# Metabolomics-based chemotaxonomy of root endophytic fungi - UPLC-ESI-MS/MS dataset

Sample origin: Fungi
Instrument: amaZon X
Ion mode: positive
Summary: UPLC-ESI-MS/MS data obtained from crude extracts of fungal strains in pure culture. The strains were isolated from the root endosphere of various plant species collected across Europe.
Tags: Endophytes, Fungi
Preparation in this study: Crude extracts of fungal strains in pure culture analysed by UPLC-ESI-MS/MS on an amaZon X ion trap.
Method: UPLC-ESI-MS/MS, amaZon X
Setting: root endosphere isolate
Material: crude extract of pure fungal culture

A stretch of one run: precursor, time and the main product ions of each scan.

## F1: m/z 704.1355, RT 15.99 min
mass_to_charge <- c(232.003, 262.954, 350.040, 351.051, 368.052, 418.938, 419.958, 569.276, 570.365, 577.293)
height <- c(420, 179, 1000, 254, 284, 830, 193, 963, 342, 896)

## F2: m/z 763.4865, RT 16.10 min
mass_to_charge <- c(561.320, 680.687, 681.455, 682.437, 683.353, 684.526, 742.541)
height <- c(49, 43, 896, 1000, 149, 52, 49)

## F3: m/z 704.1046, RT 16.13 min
mass_to_charge <- c(232.027, 350.057, 351.067, 368.031, 419.006, 477.095, 569.283, 577.245, 578.228, 684.319)
height <- c(188, 1000, 112, 150, 129, 301, 129, 594, 144, 82)

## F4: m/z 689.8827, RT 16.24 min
mass_to_charge <- c(336.107, 349.999, 351.009, 368.042, 463.039, 563.239, 564.210, 577.295, 605.315, 670.363)
height <- c(202, 1000, 222, 169, 217, 716, 162, 321, 77, 159)

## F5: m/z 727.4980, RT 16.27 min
mass_to_charge <- c(209.988, 228.015, 555.086, 641.391, 680.906, 681.350, 682.379, 683.078, 683.428, 725.567)
height <- c(191, 63, 96, 92, 48, 222, 1000, 57, 156, 50)

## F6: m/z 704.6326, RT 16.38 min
mass_to_charge <- c(231.983, 350.011, 350.947, 351.945, 367.965, 477.108, 478.979, 569.276, 577.259, 578.298)
height <- c(206, 1000, 121, 50, 58, 285, 57, 64, 953, 306)

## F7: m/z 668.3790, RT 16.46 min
mass_to_charge <- c(586.340, 587.371, 588.383)
height <- c(548, 1000, 213)

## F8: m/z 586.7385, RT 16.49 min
mass_to_charge <- c(474.148, 475.157, 530.252, 531.223)
height <- c(712, 346, 1000, 248)

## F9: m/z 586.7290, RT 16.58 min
mass_to_charge <- c(360.991, 370.930, 473.209, 474.186, 475.107, 530.264, 531.292, 539.272)
height <- c(41, 100, 86, 1000, 178, 628, 440, 64)

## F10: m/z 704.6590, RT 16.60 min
mass_to_charge <- c(231.926, 350.016, 351.071, 368.103, 477.160, 561.412, 577.250, 578.264, 579.242, 635.479)
height <- c(108, 1000, 222, 120, 309, 82, 914, 295, 62, 111)

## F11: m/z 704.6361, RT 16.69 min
mass_to_charge <- c(231.968, 350.049, 351.018, 368.019, 477.147, 478.127, 577.249, 578.206, 579.283, 648.428)
height <- c(225, 1000, 167, 154, 248, 66, 755, 127, 56, 43)

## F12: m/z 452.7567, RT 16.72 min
mass_to_charge <- c(172.194, 184.143, 239.077, 254.147, 310.181, 312.250, 313.256, 314.323, 403.431)
height <- c(108, 65, 55, 45, 154, 1000, 401, 53, 50)

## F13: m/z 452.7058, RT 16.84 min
mass_to_charge <- c(172.164, 184.178, 310.293, 312.200, 313.152, 407.186, 435.755)
height <- c(64, 72, 200, 1000, 204, 58, 47)

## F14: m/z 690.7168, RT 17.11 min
mass_to_charge <- c(231.967, 335.978, 350.037, 350.990, 463.073, 549.435, 563.234, 564.293, 577.179, 607.279)
height <- c(138, 318, 1000, 189, 273, 157, 784, 251, 364, 305)

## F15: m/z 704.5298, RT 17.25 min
mass_to_charge <- c(231.970, 350.048, 350.917, 477.140, 563.504, 577.198, 578.293, 666.644, 684.643, 685.680)
height <- c(220, 787, 128, 261, 115, 539, 108, 167, 1000, 168)

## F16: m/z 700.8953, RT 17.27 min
mass_to_charge <- c(282.124, 664.631, 665.628, 682.661, 683.635)
height <- c(53, 179, 62, 1000, 490)

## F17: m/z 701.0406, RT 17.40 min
mass_to_charge <- c(646.630, 664.651, 665.676, 682.680, 683.618)
height <- c(53, 181, 59, 1000, 464)

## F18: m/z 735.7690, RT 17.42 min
mass_to_charge <- c(295.055, 421.168, 593.143, 693.165, 694.152, 713.188, 713.494, 714.020, 715.038, 716.331)
height <- c(106, 154, 137, 96, 1000, 174, 152, 101, 112, 108)

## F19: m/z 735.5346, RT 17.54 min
mass_to_charge <- c(295.118, 421.184, 422.173, 593.110, 691.767, 692.106, 693.034, 694.157, 712.759, 713.355)
height <- c(255, 365, 113, 115, 315, 388, 113, 1000, 113, 183)

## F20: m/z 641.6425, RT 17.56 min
mass_to_charge <- c(304.241, 457.054, 478.053, 521.190, 522.187, 528.960, 581.182, 582.199, 598.209, 625.366)
height <- c(50, 70, 55, 1000, 202, 67, 123, 92, 63, 69)

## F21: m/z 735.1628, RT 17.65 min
mass_to_charge <- c(295.099, 421.170, 422.174, 690.785, 691.394, 691.999, 692.652, 693.126, 694.167, 714.526)
height <- c(377, 792, 462, 230, 563, 1000, 375, 349, 985, 207)

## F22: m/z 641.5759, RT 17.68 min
mass_to_charge <- c(220.022, 521.239, 522.264, 532.053, 581.141, 592.178, 598.146, 600.148, 620.522, 630.648)
height <- c(55, 1000, 237, 70, 119, 52, 52, 55, 75, 87)

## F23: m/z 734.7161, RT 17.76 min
mass_to_charge <- c(295.053, 421.199, 590.093, 591.166, 631.201, 691.300, 691.622, 692.075, 692.931, 694.068)
height <- c(368, 791, 360, 502, 677, 436, 437, 1000, 368, 305)

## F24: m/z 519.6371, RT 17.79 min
mass_to_charge <- c(311.112, 378.179, 393.018, 393.998, 406.865, 407.029, 407.956, 421.052, 440.175, 477.680)
height <- c(221, 111, 1000, 168, 163, 154, 226, 522, 106, 135)

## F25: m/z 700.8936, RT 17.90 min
mass_to_charge <- c(282.120, 442.165, 460.241, 593.084, 646.581, 664.691, 665.613, 682.188, 682.696, 683.650)
height <- c(42, 44, 46, 45, 48, 164, 94, 69, 1000, 561)

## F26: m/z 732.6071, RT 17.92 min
mass_to_charge <- c(438.194, 548.221, 562.106, 590.121, 631.192, 633.089, 650.069, 691.433, 691.678, 692.168)
height <- c(136, 74, 170, 1000, 336, 67, 90, 131, 128, 130)

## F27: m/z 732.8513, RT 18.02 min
mass_to_charge <- c(421.149, 438.188, 590.173, 591.146, 631.219, 650.241, 681.973, 690.948, 691.565, 692.061)
height <- c(299, 126, 1000, 254, 306, 154, 175, 207, 135, 480)

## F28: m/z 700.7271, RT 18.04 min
mass_to_charge <- c(617.731, 639.147, 664.586, 664.833, 665.578, 668.897, 682.298, 682.607, 683.319, 683.637)
height <- c(48, 51, 52, 129, 94, 62, 160, 1000, 55, 276)

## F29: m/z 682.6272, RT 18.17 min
mass_to_charge <- c(210.106, 210.991, 228.024, 328.028, 335.959, 376.241, 415.866, 555.057, 555.317, 597.964)
height <- c(1000, 251, 507, 239, 213, 172, 165, 256, 508, 215)

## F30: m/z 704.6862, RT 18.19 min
mass_to_charge <- c(232.021, 335.959, 349.989, 564.398, 577.229, 579.287, 589.022, 622.619, 633.161, 683.679)
height <- c(236, 284, 1000, 261, 705, 349, 296, 260, 238, 381)

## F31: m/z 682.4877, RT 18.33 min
mass_to_charge <- c(209.990, 228.052, 428.022, 454.960, 555.141, 556.147, 563.772, 657.710, 659.678, 682.497)
height <- c(1000, 211, 366, 221, 470, 236, 363, 618, 207, 304)

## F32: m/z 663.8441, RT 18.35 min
mass_to_charge <- c(331.983, 495.062, 496.172, 551.210, 552.307, 552.843, 602.992, 607.324, 608.458, 648.378)
height <- c(106, 217, 87, 1000, 201, 90, 142, 868, 342, 113)

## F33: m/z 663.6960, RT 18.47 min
mass_to_charge <- c(333.928, 495.178, 496.053, 551.228, 552.494, 599.900, 607.309, 608.202, 618.524, 646.165)
height <- c(164, 151, 127, 1000, 79, 148, 648, 131, 126, 100)

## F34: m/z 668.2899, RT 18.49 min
mass_to_charge <- c(197.912, 214.053, 308.991, 333.956, 335.959, 338.031, 358.312, 442.178, 472.565, 585.737)
height <- c(670, 1000, 800, 725, 709, 813, 515, 493, 792, 946)

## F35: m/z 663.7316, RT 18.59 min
mass_to_charge <- c(334.067, 496.152, 551.234, 552.143, 586.242, 607.318, 608.186, 608.371, 615.965, 643.960)
height <- c(276, 172, 926, 279, 161, 1000, 153, 314, 159, 159)

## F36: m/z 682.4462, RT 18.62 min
mass_to_charge <- c(209.956, 327.928, 396.847, 439.214, 588.866, 625.231, 635.710, 653.959, 654.523, 663.459)
height <- c(1000, 449, 380, 560, 492, 680, 404, 381, 808, 435)

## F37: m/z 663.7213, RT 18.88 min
mass_to_charge <- c(333.881, 382.962, 495.128, 496.096, 549.366, 551.267, 552.018, 607.132, 607.410, 608.335)
height <- c(312, 213, 236, 522, 210, 1000, 188, 471, 260, 375)

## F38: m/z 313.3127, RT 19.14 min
mass_to_charge <- c(100.989, 109.101, 144.928, 149.136, 152.991, 164.959, 237.239, 239.083)
height <- c(172, 1000, 744, 840, 444, 696, 236, 255)

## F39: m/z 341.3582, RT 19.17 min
mass_to_charge <- c(116.896, 167.954, 248.146, 250.084, 265.209, 267.053, 285.064, 304.271)
height <- c(293, 110, 356, 1000, 174, 245, 323, 173)

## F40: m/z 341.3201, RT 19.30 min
mass_to_charge <- c(110.991, 117.022, 123.116, 163.178, 172.928, 250.085, 282.930, 285.116, 286.147, 328.302)
height <- c(266, 1000, 518, 309, 330, 598, 645, 586, 482, 204)
